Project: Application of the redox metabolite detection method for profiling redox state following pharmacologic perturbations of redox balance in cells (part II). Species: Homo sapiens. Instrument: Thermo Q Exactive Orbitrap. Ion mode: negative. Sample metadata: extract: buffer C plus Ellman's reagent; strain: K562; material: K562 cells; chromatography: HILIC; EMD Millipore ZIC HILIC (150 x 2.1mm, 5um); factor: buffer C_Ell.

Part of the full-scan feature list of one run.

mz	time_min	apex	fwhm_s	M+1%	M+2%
272.026	6.29	9.7e4	17	-	-
475.059	6.29	9.1e4	16	10	-
210.039	6.29	6.7e4	24	-	-
169.087	6.29	6.0e4	13	-	-
143.071	6.29	5.9e4	22	-	-
118.015	6.29	5.6e4	13	-	-
253.032	6.33	2.3e5	16	-	-
268.044	6.33	1.2e5	15	-	-
352.214	6.33	1.1e5	28	29	-
190.010	6.33	7.4e4	17	-	-
221.155	6.33	6.6e4	30	-	-
256.020	6.35	1.6e5	16	-	-
501.925	6.35	7.4e4	11	-	-
213.013	6.37	7.2e5	13	-	-
181.072	6.37	2.6e5	15	-	-
409.110	6.37	1.6e5	13	-	-
301.042	6.37	1.3e5	9	-	-
342.045	6.37	1.0e5	19	-	-
116.035	6.37	7.5e4	20	-	-
221.105	6.37	7.3e4	26	-	-
334.096	6.37	7.1e4	11	-	-
234.995	6.37	6.7e4	4	-	-
289.102	6.37	6.0e4	19	-	-
273.076	6.37	5.7e4	11	-	-
364.038	6.39	1.6e5	9	-	-
368.108	6.39	7.7e4	6	-	-
430.085	6.40	4.8e5	6	12	-
537.998	6.40	3.0e5	6	33	-
87.045	6.40	2.2e5	171	-	-
322.115	6.40	1.9e5	5	-	-
289.037	6.40	9.3e4	4	-	-
390.049	6.40	9.2e4	5	-	-
323.062	6.40	8.9e4	13	-	-
581.110	6.40	8.9e4	5	-	-
297.883	6.40	8.8e4	10	-	-
411.128	6.40	8.7e4	12	-	-
349.126	6.40	8.3e4	3	-	-
503.196	6.40	7.1e4	9	-	-
365.069	6.40	6.9e4	4	-	-
278.125	6.40	6.7e4	6	-	-
226.018	6.40	6.6e4	3	-	-
453.099	6.40	6.3e4	10	-	-
283.086	6.40	6.2e4	3	-	-
293.069	6.40	5.6e4	6	-	-
424.068	6.42	1.4e5	8	-	-
402.947	6.42	6.6e4	10	-	-
319.079	6.44	9.6e5	6	29	-
378.988	6.44	7.6e5	6	12	7
555.004	6.44	6.0e5	6	22	-
229.959	6.44	5.9e5	6	-	-
311.169	6.44	5.5e5	19	-	-
782.950	6.44	5.4e5	11	21	-
174.013	6.44	4.9e5	9	-	-
421.227	6.44	4.8e5	7	-	-
176.057	6.44	4.6e5	9	-	-
121.051	6.44	4.4e5	19	-	-
368.982	6.44	4.4e5	4	-	-
442.969	6.44	4.0e5	6	-	-
229.977	6.44	3.9e5	6	-	-
227.961	6.44	3.2e5	6	-	-
760.968	6.44	2.9e5	9	-	-
408.091	6.44	2.7e5	5	-	-
576.080	6.44	2.5e5	9	-	-
425.003	6.44	2.3e5	7	-	-
152.002	6.44	2.3e5	6	-	-
342.984	6.44	2.3e5	7	-	-
328.049	6.44	2.2e5	6	-	-
295.034	6.44	2.2e5	8	-	-
417.571	6.44	1.8e5	5	-	-
253.050	6.44	1.7e5	5	-	-
464.917	6.44	1.7e5	6	-	-
239.077	6.44	1.7e5	12	-	-
790.941	6.44	1.6e5	11	-	-
517.212	6.44	1.5e5	5	-	-
265.148	6.44	1.4e5	5	-	-
531.980	6.44	1.3e5	6	-	-
213.982	6.44	1.3e5	35	-	-
422.004	6.44	1.3e5	8	-	-
340.204	6.44	1.3e5	6	-	-
295.025	6.44	1.2e5	6	-	-
183.993	6.44	1.1e5	13	-	-
426.968	6.44	1.1e5	6	-	-
309.102	6.44	1.1e5	5	-	-
580.004	6.44	9.3e4	6	-	-
452.096	6.46	5.5e5	8	-	-
557.020	6.46	3.4e5	7	-	-
595.976	6.46	3.1e5	8	16	-
291.009	6.46	3.0e5	6	-	-
406.994	6.46	1.0e5	7	-	-
152.989	6.47	1.0e6	11	-	-
117.019	6.47	9.7e5	11	-	-
155.010	6.47	9.1e5	6	-	-
391.033	6.47	7.6e5	10	14	-
239.060	6.47	7.5e5	8	-	-
774.959	6.47	6.5e5	9	30	-
181.992	6.47	5.8e5	9	-	-
128.073	6.47	5.7e5	9	-	-
128.018	6.47	5.6e5	9	-	-
128.025	6.47	5.2e5	6	-	-
131.010	6.47	4.7e5	6	-	-
258.985	6.47	4.2e5	23	-	-
111.020	6.47	3.8e5	9	-	-
339.124	6.47	3.7e5	9	-	-
187.073	6.47	3.6e5	6	-	-
408.106	6.47	3.6e5	9	-	-
565.005	6.47	3.4e5	5	-	-
292.011	6.47	3.3e5	9	-	-
123.015	6.47	3.2e5	13	-	-
323.037	6.47	2.7e5	6	-	-
128.053	6.47	2.7e5	9	-	-
128.021	6.47	2.5e5	11	-	-
390.037	6.47	2.5e5	6	-	-
91.249	6.47	2.4e5	9	-	-
381.031	6.47	2.4e5	11	-	-
558.022	6.47	2.3e5	4	-	-
122.007	6.47	2.2e5	9	-	-
128.011	6.47	2.2e5	6	-	-
82.030	6.47	2.1e5	9	-	-
240.013	6.47	2.0e5	7	-	-
248.021	6.47	2.0e5	6	-	-
409.044	6.47	2.0e5	5	-	-
351.960	6.47	1.7e5	5	-	-
521.008	6.47	1.6e5	3	-	-
255.990	6.47	1.5e5	3	-	-
244.008	6.47	1.4e5	6	-	-
347.038	6.47	1.4e5	4	-	-
229.003	6.47	1.3e5	6	-	-
584.978	6.47	1.1e5	11	-	-
298.156	6.47	1.1e5	9	-	-
269.249	6.47	9.8e4	14	-	-
586.994	6.49	1.2e5	10	-	-
336.058	6.51	3.1e5	9	15	-
449.969	6.51	2.8e5	5	-	-
126.020	6.51	2.6e5	9	-	-
294.994	6.51	1.6e5	7	-	-
579.001	6.51	1.3e5	13	-	-
110.991	6.51	1.2e5	24	-	-
325.041	6.51	1.2e5	13	-	-
253.217	6.51	1.2e5	60	-	-
184.961	6.51	8.9e4	11	-	-
364.039	6.51	8.9e4	3	-	-
275.980	6.51	7.8e4	5	-	-
376.134	6.51	7.4e4	6	-	-
350.976	6.53	2.6e5	25	-	-
471.951	6.53	2.2e5	6	-	-
91.022	6.55	9.8e5	13	-	-
144.030	6.55	5.9e5	13	-	-
146.966	6.55	5.5e5	9	-	-
203.020	6.55	2.9e5	11	-	-
136.040	6.55	2.2e5	11	-	-
282.252	6.55	1.3e5	79	-	-
273.077	6.55	1.0e5	9	-	-
283.069	6.55	9.6e4	14	-	-
600.983	6.55	8.9e4	5	-	-
549.969	6.55	8.7e4	18	31	-
346.060	6.55	8.5e4	7	-	-
199.098	6.55	8.4e4	13	-	-
556.928	6.55	8.3e4	5	-	-
202.120	6.55	7.7e4	9	-	-
576.986	6.55	7.1e4	5	-	-
74.025	6.58	3.6e5	13	-	-
231.023	6.58	2.5e5	8	-	-
229.987	6.58	2.4e5	27	9	-
183.987	6.58	1.8e5	11	-	-
98.025	6.58	1.7e5	11	-	-
176.002	6.58	1.5e5	9	-	-
203.104	6.58	9.7e4	11	-	-
213.997	6.58	9.6e4	11	-	-
279.233	6.58	8.6e4	47	-	-
501.925	6.58	7.8e4	5	-	-
272.026	6.58	7.3e4	8	-	-
122.025	6.58	6.8e4	35	-	-
201.997	6.58	6.5e4	9	-	-
174.041	6.58	6.4e4	26	-	-
229.008	6.58	6.0e4	4	-	-
166.054	6.62	1.1e6	9	-	-
119.035	6.62	3.9e5	20	-	-
137.036	6.62	3.1e5	15	-	-
168.028	6.62	1.6e5	11	-	-
344.041	6.62	1.5e5	11	-	-
297.071	6.62	1.5e5	12	4	-
368.030	6.62	1.1e5	8	-	-
256.094	6.62	9.7e4	11	-	-
338.073	6.64	7.0e5	12	12	3
226.084	6.64	2.3e5	11	13	-
335.063	6.64	6.0e4	21	-	-
112.988	6.65	3.6e5	11	-	-
342.045	6.65	1.3e5	14	-	-
150.042	6.65	1.2e5	13	-	-
280.044	6.65	1.1e5	17	-	-
309.073	6.65	8.3e4	10	-	-
116.929	6.65	8.1e4	54	-	-
250.033	6.65	7.8e4	16	-	-
381.970	6.65	7.3e4	12	-	-
193.036	6.65	6.2e4	24	-	-
185.057	6.65	5.9e4	11	-	-
179.989	6.65	5.8e4	20	-	-
359.002	6.67	1.9e5	13	-	-
124.991	6.69	9.2e5	11	-	-
121.030	6.69	6.1e5	24	-	-
